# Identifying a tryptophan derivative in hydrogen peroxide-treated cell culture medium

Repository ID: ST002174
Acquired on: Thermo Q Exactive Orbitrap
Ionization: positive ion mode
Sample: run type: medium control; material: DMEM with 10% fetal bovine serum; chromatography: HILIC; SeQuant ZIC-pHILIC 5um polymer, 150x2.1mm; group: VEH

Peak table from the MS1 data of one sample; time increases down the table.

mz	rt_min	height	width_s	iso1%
343.0900	13.82	4.4e4	11	23
367.0787	13.82	4.0e4	11	-
218.9835	13.82	3.9e4	38	-
247.1562	13.87	3.6e4	23	-
75.1004	13.89	6.4e4	39	-
313.1244	13.89	5.6e4	19	-
164.9203	13.89	4.5e4	12	-
176.9611	13.89	4.2e4	29	-
223.9443	13.89	3.0e4	12	-
144.9499	13.89	2.8e4	66	-
295.1142	13.91	2.1e5	21	6
142.9385	13.91	9.0e4	14	-
293.1073	13.94	4.8e4	22	23
248.6611	13.94	3.0e4	20	-
247.6578	13.94	3.0e4	21	-
246.1528	13.94	2.6e4	17	-
217.1055	13.96	2.9e4	7	-
258.1093	14.01	2.5e5	39	-
249.6645	14.01	4.3e4	21	-
157.0282	14.03	2.6e4	73	-
344.0543	14.03	2.6e4	14	-
263.0532	14.03	2.5e4	36	-
616.1679	14.05	3.5e5	14	-
185.0763	14.05	3.0e5	31	11
645.1740	14.05	2.4e5	16	12
643.1677	14.05	1.4e5	16	-
212.1512	14.05	1.3e5	13	7
184.1187	14.05	7.2e4	13	-
312.1996	14.05	7.1e4	9	-
212.0400	14.05	6.3e4	21	-
642.1642	14.05	6.1e4	13	-
194.0841	14.05	5.8e4	70	-
419.3144	14.05	5.3e4	658	-
338.3406	14.05	4.2e4	47	21
311.1941	14.05	3.8e4	16	32
303.5859	14.05	3.7e4	14	-
211.9259	14.05	3.6e4	24	-
623.4766	14.05	3.5e4	9	-
130.0499	14.05	3.5e4	45	-
743.1418	14.05	3.4e4	20	-
215.0938	14.05	3.3e4	35	-
717.1454	14.05	3.0e4	18	-
121.9581	14.05	2.9e4	147	-
74.1088	14.05	2.8e4	36	-
661.1363	14.05	2.8e4	16	-
635.1394	14.05	2.6e4	12	-
105.0743	14.05	2.5e4	60	-
617.1716	14.08	3.3e5	13	-
489.1323	14.08	1.5e5	13	14
162.9842	14.08	9.9e4	157	-
287.1357	14.08	7.8e4	14	-
685.1060	14.08	7.7e4	13	-
214.0983	14.08	7.2e4	40	-
641.1608	14.08	7.0e4	14	-
172.1159	14.08	5.6e4	31	-
280.0814	14.08	5.5e4	14	-
683.0994	14.08	5.5e4	12	35
667.1815	14.08	4.8e4	12	-
166.9799	14.08	4.4e4	24	-
285.1289	14.08	4.1e4	14	-
716.1420	14.08	3.7e4	20	-
212.2620	14.08	3.6e4	13	-
277.1022	14.08	3.5e4	13	-
194.1170	14.08	3.3e4	71	-
484.1157	14.08	3.1e4	13	-
344.0717	14.08	2.8e4	14	-
166.0860	14.08	2.7e4	153	-
323.0835	14.08	2.6e4	21	-
311.5928	14.11	9.0e4	10	-
355.0730	14.11	4.1e4	13	-
279.0781	14.11	4.1e4	12	28
330.0691	14.11	2.7e4	17	-
310.5893	14.13	1.4e5	14	-
313.5982	14.13	6.7e4	13	-
687.1019	14.13	5.9e4	13	27
164.9811	14.13	5.4e4	43	-
487.1255	14.13	3.9e4	16	-
645.1598	14.13	3.5e4	17	-
636.1375	14.13	3.3e4	14	-
263.6785	14.13	3.0e4	23	-
665.1749	14.13	2.6e4	13	-
721.1591	14.15	1.3e5	17	18
719.1522	14.15	7.8e4	18	31
311.9982	14.15	7.7e4	13	-
640.1577	14.15	6.9e4	17	-
312.1965	14.15	4.4e4	18	-
310.9958	14.15	4.2e4	13	30
622.9109	14.15	3.6e4	12	-
644.1706	14.15	3.5e4	17	-
331.0723	14.15	3.5e4	20	-
343.0559	14.15	3.2e4	14	-
637.1339	14.15	3.0e4	18	-
184.0273	14.18	6.6e4	20	-
718.1482	14.18	2.8e4	16	-
383.2166	14.18	2.6e4	36	-
239.1382	14.20	9.7e4	750	17
566.1705	14.20	3.9e4	12	-
272.1165	14.27	3.5e4	14	-
263.0865	14.27	3.4e4	14	-
282.5849	14.27	3.0e4	18	-
